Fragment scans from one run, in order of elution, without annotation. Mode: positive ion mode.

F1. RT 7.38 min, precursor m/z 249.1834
80.951(5) 81.071(6) 124.030(5) 130.888(5) 135.083(6) 139.119(5) 184.991(8) 185.049(5) 188.029(4) 190.958(6)
191.076(6) 193.158(5) 203.006(5) 209.076(6) 214.959(4) 215.025(6) 217.038(4) 237.020(6) 244.116(4) 249.185(100)

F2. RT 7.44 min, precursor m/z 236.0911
99.988(15) 107.089(36) 119.091(28) 130.842(18) 135.082(62) 140.987(26) 142.046(17) 143.038(23) 149.036(31) 156.047(31)
160.045(21) 169.054(100) 169.214(18) 173.014(16) 178.057(52) 183.914(30) 185.012(15) 191.024(18) 201.135(25) 225.024(20)
227.080(17) 236.089(49)

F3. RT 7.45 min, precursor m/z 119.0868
76.931(3) 78.984(4) 80.942(5) 91.056(11) 92.050(6) 98.953(4) 115.056(4) 117.070(3) 119.088(100)

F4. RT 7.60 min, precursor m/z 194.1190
81.962(10) 84.960(12) 86.039(8) 98.987(8) 107.032(5) 121.100(9) 125.964(6) 135.045(34) 138.066(6) 151.942(7)
152.931(6) 153.948(10) 166.102(5) 166.980(6) 168.988(4) 169.960(10) 170.963(6) 171.095(10) 171.962(6) 194.121(100)

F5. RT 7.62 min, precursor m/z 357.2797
95.086(35) 107.087(31) 137.095(16) 146.980(15) 149.132(31) 156.088(16) 175.152(24) 182.949(14) 195.141(20) 212.930(17)
221.163(20) 229.166(15) 237.926(14) 256.098(17) 275.203(16) 276.968(14) 315.088(15) 322.872(17) 333.305(18) 339.247(16)
355.224(15) 357.277(100)

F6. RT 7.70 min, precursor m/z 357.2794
75.026(22) 93.073(26) 101.061(25) 107.053(17) 107.088(17) 145.103(35) 155.003(17) 161.134(27) 201.164(25) 203.144(22)
215.184(21) 229.196(34) 239.064(20) 245.827(18) 261.191(18) 262.202(18) 295.131(17) 295.917(22) 321.662(17) 339.273(26)
355.175(23) 357.278(100)

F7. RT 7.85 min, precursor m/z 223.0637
78.066(14) 119.043(13) 141.039(25) 149.019(14) 151.017(18) 159.972(17) 160.988(19) 165.027(24) 165.094(19) 166.983(16)
171.971(15) 179.990(16) 182.948(15) 183.958(23) 189.090(19) 191.004(37) 191.998(14) 207.034(100) 209.013(47) 211.111(21)
218.977(14) 223.064(29)

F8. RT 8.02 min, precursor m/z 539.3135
86.098(24) 104.110(8) 125.002(17) 137.096(5) 146.983(49) 184.073(100) 240.100(6) 263.237(6) 317.185(5) 337.270(27)
379.699(7) 473.198(5) 483.246(31) 495.492(7) 498.491(18) 498.998(8) 502.333(6) 504.119(5) 507.490(13) 509.907(10)
519.012(6) 539.318(13)

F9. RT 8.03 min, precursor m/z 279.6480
95.088(9) 108.997(12) 112.993(27) 124.998(15) 130.027(18) 136.930(16) 143.993(14) 158.044(14) 162.946(14) 178.047(9)
181.028(48) 184.017(9) 184.077(64) 192.887(9) 195.151(9) 203.010(10) 206.880(11) 220.187(11) 240.100(100) 245.099(16)
263.967(12) 273.139(9)

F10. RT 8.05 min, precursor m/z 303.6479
79.057(42) 84.962(20) 104.109(45) 105.075(25) 112.993(53) 118.922(47) 125.001(32) 127.113(23) 131.007(23) 131.088(32)
158.039(24) 162.949(49) 181.026(31) 184.073(100) 185.078(59) 191.039(20) 193.003(20) 193.052(21) 205.043(19) 230.205(22)
240.099(81) 241.105(33)

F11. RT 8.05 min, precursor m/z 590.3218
86.097(13) 121.101(17) 132.977(13) 146.983(100) 159.035(15) 167.068(12) 179.074(12) 184.072(16) 247.934(14) 264.966(13)
277.144(14) 309.100(14) 372.171(15) 385.292(13) 387.008(12) 416.979(18) 427.217(13) 433.031(12) 531.249(39) 570.178(17)
570.344(16) 590.314(55)

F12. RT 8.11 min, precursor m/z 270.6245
97.070(26) 113.059(31) 118.920(87) 136.929(69) 137.060(38) 151.074(35) 154.942(100) 163.078(29) 170.945(27) 173.012(28)
175.028(25) 181.040(30) 192.959(57) 201.988(26) 207.030(25) 207.946(33) 211.093(27) 213.000(43) 239.023(25) 246.992(46)
255.043(26) 267.169(33)

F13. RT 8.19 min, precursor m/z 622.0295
104.109(6) 204.975(2) 225.928(3) 227.930(3) 243.944(4) 245.939(6) 246.921(2) 247.935(3) 248.983(2) 265.944(3)
267.942(3) 269.936(5) 274.934(3) 290.928(3) 331.957(2) 349.966(3) 393.971(5) 475.994(4) 477.984(4) 540.009(12)
558.018(6) 622.029(100)

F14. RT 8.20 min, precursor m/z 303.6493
84.959(23) 91.059(26) 95.050(22) 104.109(24) 111.081(22) 118.924(29) 123.045(19) 125.002(21) 155.068(19) 162.945(36)
184.074(100) 193.057(19) 205.098(31) 221.040(19) 224.103(25) 240.110(22) 253.117(21) 254.015(50) 269.941(29) 273.004(21)
280.850(36) 285.291(28)

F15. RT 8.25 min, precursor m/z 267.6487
98.986(17) 104.108(30) 118.926(12) 121.105(20) 125.001(42) 135.037(12) 137.969(11) 148.005(15) 159.009(13) 162.954(20)
167.042(14) 169.055(18) 184.075(73) 184.939(12) 185.129(20) 201.061(12) 203.136(17) 221.145(27) 224.019(11) 224.146(15)
240.100(100) 241.107(17)

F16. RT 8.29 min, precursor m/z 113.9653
80.992(9) 82.997(11) 90.948(21) 91.000(24) 95.055(8) 99.004(10) 100.011(12) 100.944(10) 113.965(100)

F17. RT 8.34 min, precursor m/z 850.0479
91.056(10) 104.106(18) 135.975(11) 184.072(16) 227.926(14) 229.919(10) 253.080(12) 256.975(12) 269.932(11) 297.934(14)
305.015(14) 320.944(10) 459.245(11) 496.809(10) 541.083(10) 547.028(10) 644.655(14) 647.144(10) 794.086(10) 808.001(100)
809.001(28) 850.054(11)

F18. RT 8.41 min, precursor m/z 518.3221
86.097(11) 87.100(4) 104.109(61) 105.111(9) 125.001(9) 146.982(11) 162.946(4) 163.015(4) 184.074(36) 313.274(15)
415.216(6) 459.248(63) 460.251(28) 478.255(5) 478.327(11) 485.778(6) 507.503(6) 515.312(29) 515.817(31) 516.322(11)
516.819(4) 518.322(100)

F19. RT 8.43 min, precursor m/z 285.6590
83.087(20) 104.107(58) 111.082(18) 123.044(25) 125.059(23) 136.935(20) 147.995(21) 159.005(17) 159.116(16) 162.945(18)
177.957(25) 184.073(100) 202.897(21) 208.212(23) 226.008(26) 240.818(17) 243.141(34) 259.142(25) 261.112(33) 263.001(20)
269.082(19) 277.157(24)

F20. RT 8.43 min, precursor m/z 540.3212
98.069(9) 104.110(16) 125.102(11) 184.073(78) 187.000(12) 194.972(9) 242.104(10) 296.148(9) 298.843(11) 334.974(10)
339.299(18) 352.198(11) 363.224(13) 453.998(9) 476.426(11) 479.352(11) 480.490(15) 496.318(14) 498.490(41) 507.495(44)
522.199(12) 540.317(100)

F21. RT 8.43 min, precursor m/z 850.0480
104.107(32) 155.001(19) 163.020(10) 180.976(10) 195.019(12) 245.937(22) 247.928(17) 248.917(31) 310.865(15) 319.201(10)
328.867(17) 386.416(13) 388.917(14) 422.001(11) 443.248(11) 519.321(11) 599.151(12) 744.205(15) 756.272(12) 808.001(100)
809.012(46) 850.055(24)

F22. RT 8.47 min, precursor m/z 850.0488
104.106(14) 174.002(6) 182.993(6) 212.850(6) 212.921(8) 235.987(6) 236.962(7) 267.088(6) 292.008(7) 299.928(10)
360.745(7) 411.768(7) 431.946(6) 543.956(13) 561.983(7) 563.964(7) 609.083(6) 627.020(7) 675.981(13) 770.065(6)
807.999(100) 809.004(14)

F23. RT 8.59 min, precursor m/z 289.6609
81.072(28) 86.099(21) 104.105(22) 109.100(35) 122.103(22) 125.001(68) 132.962(24) 152.909(20) 184.073(83) 196.931(36)
206.921(24) 214.940(66) 237.995(40) 238.993(40) 240.106(100) 242.098(27) 252.962(25) 256.004(59) 265.246(29) 274.016(22)
277.159(21) 280.141(30)

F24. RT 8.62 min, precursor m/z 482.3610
80.949(15) 86.098(29) 104.109(100) 105.109(18) 125.001(30) 149.097(15) 184.079(35) 193.072(14) 228.076(17) 255.889(16)
300.914(15) 313.059(15) 339.292(16) 342.248(15) 352.105(18) 354.352(16) 386.113(18) 401.249(22) 423.205(16) 443.172(15)
480.343(50) 482.360(68)

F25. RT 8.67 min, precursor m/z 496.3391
103.078(9) 104.106(8) 125.003(22) 184.076(60) 185.078(16) 204.009(8) 214.048(8) 264.877(9) 299.116(8) 333.157(12)
383.182(8) 397.138(8) 414.319(9) 423.201(8) 434.209(8) 453.232(12) 466.721(11) 467.126(10) 478.319(9) 493.312(100)
494.316(42) 496.336(62)

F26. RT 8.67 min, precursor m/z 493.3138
99.083(9) 104.105(18) 125.002(18) 162.949(6) 184.073(50) 189.109(7) 210.975(7) 211.103(6) 225.010(8) 236.017(7)
243.118(8) 249.965(7) 281.122(6) 294.983(7) 317.173(7) 427.833(7) 439.185(9) 448.493(7) 459.145(7) 491.212(8)
491.283(8) 493.318(100)

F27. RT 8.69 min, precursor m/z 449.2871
123.083(12) 127.004(12) 203.028(11) 215.084(11) 249.092(12) 265.108(17) 277.196(10) 282.847(11) 283.115(10) 293.210(10)
338.863(10) 345.164(13) 405.308(12) 409.714(13) 422.257(12) 425.250(10) 428.028(18) 429.215(11) 430.282(12) 431.798(13)
447.366(11) 449.289(100)

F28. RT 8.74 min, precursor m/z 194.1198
95.050(9) 108.963(8) 109.957(8) 117.025(15) 118.919(6) 123.976(7) 125.963(6) 135.050(40) 139.016(13) 143.992(13)
149.946(13) 150.965(10) 153.955(17) 166.018(6) 167.143(7) 169.959(8) 170.968(10) 172.983(7) 175.040(15) 176.037(11)
177.165(10) 194.121(100)

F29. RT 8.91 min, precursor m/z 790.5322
91.058(4) 95.086(4) 104.107(4) 107.092(4) 184.074(100) 185.078(10) 209.091(4) 223.093(5) 320.957(5) 539.467(4)
597.999(5) 623.071(4) 649.459(4) 649.507(8) 650.528(4) 651.539(5) 656.961(4) 786.595(7) 786.855(4) 787.609(10)
788.611(4) 790.534(7)

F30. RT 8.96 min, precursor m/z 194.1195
84.961(11) 102.950(9) 107.959(6) 109.959(8) 135.047(40) 136.922(7) 138.069(11) 151.936(5) 151.953(12) 152.951(14)
167.027(7) 168.945(9) 169.961(7) 170.974(6) 174.786(12) 194.118(100)

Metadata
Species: Mus musculus
Instrument: maXis 4G
Preparation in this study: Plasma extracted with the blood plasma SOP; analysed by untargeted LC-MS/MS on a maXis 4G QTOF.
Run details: group: specific-pathogen-free mouse
Data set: Nobel twin study blood plasma
Keywords: blood, serum, twins, NAFLD, Cirrhosis
